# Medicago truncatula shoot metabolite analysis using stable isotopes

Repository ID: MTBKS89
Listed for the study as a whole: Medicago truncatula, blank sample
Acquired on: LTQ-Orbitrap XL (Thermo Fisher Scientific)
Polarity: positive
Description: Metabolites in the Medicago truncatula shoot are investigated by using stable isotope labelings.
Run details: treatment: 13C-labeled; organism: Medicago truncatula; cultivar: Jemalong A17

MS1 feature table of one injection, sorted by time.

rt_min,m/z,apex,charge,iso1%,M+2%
6.84,376.143,1.2e6,-,-,-
6.84,489.225,1.2e6,-,-,-
6.84,490.228,1.1e6,-,-,-
6.84,391.113,1.0e6,-,-,-
6.84,393.120,1.0e6,-,-,-
6.84,377.146,9.2e5,-,-,-
6.84,488.221,8.1e5,-,-,-
6.84,491.231,7.2e5,-,-,-
6.89,371.187,7.0e6,-,-,-
6.89,372.191,5.8e6,1,2,2
6.89,370.184,5.5e6,-,-,-
6.89,369.181,2.8e6,-,-,-
6.89,354.161,1.5e6,-,-,-
6.89,336.150,1.3e6,-,-,-
6.89,723.338,1.2e6,-,-,-
6.89,724.341,1.2e6,-,-,-
6.89,368.177,1.2e6,-,-,-
6.89,353.158,1.1e6,-,-,-
6.89,355.164,1.1e6,-,-,-
6.89,335.147,1.1e6,-,-,-
6.89,337.154,1.1e6,-,-,-
6.89,399.219,9.9e5,-,-,-
6.89,722.335,9.8e5,-,-,-
6.89,725.345,9.1e5,1,42,-
6.89,400.222,8.6e5,-,-,-
6.89,161.092,8.3e5,-,-,-
6.89,1076.492,7.8e5,1,93,63
6.89,398.215,7.4e5,-,-,-
6.89,1075.488,6.8e5,-,-,-
6.92,137.091,8.9e5,-,-,-
6.92,375.139,8.6e5,-,-,-
6.95,138.095,1.6e6,-,-,-
6.98,312.179,1.6e6,-,-,-
6.98,310.172,1.1e6,-,-,-
6.98,138.055,7.8e5,-,-,-
6.98,295.152,7.6e5,-,-,-
6.98,294.149,7.4e5,-,-,-
6.98,127.079,7.3e5,-,-,-
7.01,311.175,1.5e6,-,-,-
7.01,144.075,6.6e5,-,-,-
7.04,145.079,2.0e6,-,-,-
7.04,143.072,1.4e6,-,-,-
7.08,138.055,4.4e7,1,1,6
7.11,138.055,5.3e7,1,1,5
7.11,139.058,4.1e7,1,6,4
7.11,144.075,9.4e6,1,1,-
7.11,145.079,7.9e6,-,-,-
7.11,143.072,5.7e6,-,-,-
7.11,276.106,3.2e6,-,-,-
7.11,275.103,2.1e6,-,-,-
7.11,277.110,1.6e6,1,16,23
7.11,282.126,1.2e6,-,-,-
7.11,281.123,1.1e6,-,-,-
7.13,139.058,3.4e7,1,8,4
7.13,142.068,2.7e6,-,-,-
7.17,248.107,8.8e5,-,-,-
7.20,149.119,1.1e6,-,-,-
7.22,144.102,3.9e7,1,0,3
7.22,175.108,4.9e6,1,18,11
7.22,199.091,1.4e6,-,-,-
7.22,200.094,1.2e6,-,-,-
7.22,181.128,1.1e6,-,-,-
7.22,325.191,9.3e5,-,-,-
7.22,326.194,9.1e5,-,-,-
7.22,198.088,9.1e5,-,-,-
7.22,182.131,9.0e5,-,-,-
7.22,248.144,8.1e5,1,17,-
7.22,180.125,7.3e5,-,-,-
7.22,234.128,7.0e5,-,-,-
7.24,144.102,5.4e7,1,0,2
7.24,150.122,9.4e6,1,11,-
7.24,287.197,8.6e6,1,18,4
7.24,149.119,7.0e6,1,20,14
7.24,145.105,4.6e6,1,5,-
7.24,148.115,3.3e6,-,-,-
7.24,308.155,3.0e6,1,8,3
7.24,293.217,2.9e6,-,-,-
7.24,292.214,2.3e6,-,-,-
7.24,294.220,2.3e6,1,13,-
7.24,137.074,2.2e6,-,-,-
7.24,170.056,1.7e6,-,-,-
7.24,147.112,1.5e6,-,-,-
7.24,291.210,1.2e6,-,-,-
7.24,193.073,9.0e5,1,23,-
7.24,169.080,7.8e5,-,-,-
7.24,191.066,7.7e5,-,-,-
7.24,231.117,7.2e5,1,22,-
7.27,208.092,5.1e6,-,-,-
7.27,207.089,2.9e6,-,-,-
7.27,160.072,1.4e6,-,-,-
7.27,206.086,1.0e6,-,-,-
7.27,205.082,1.0e6,-,-,-
7.27,340.124,6.8e5,-,-,-
7.32,118.086,1.1e6,-,-,-
7.32,130.098,7.7e5,1,16,11
7.34,146.093,6.9e6,1,13,7
7.34,137.074,1.9e6,-,-,-
7.34,121.096,1.9e6,1,4,7
7.34,150.106,9.9e5,-,-,-
7.34,289.187,8.7e5,1,23,11
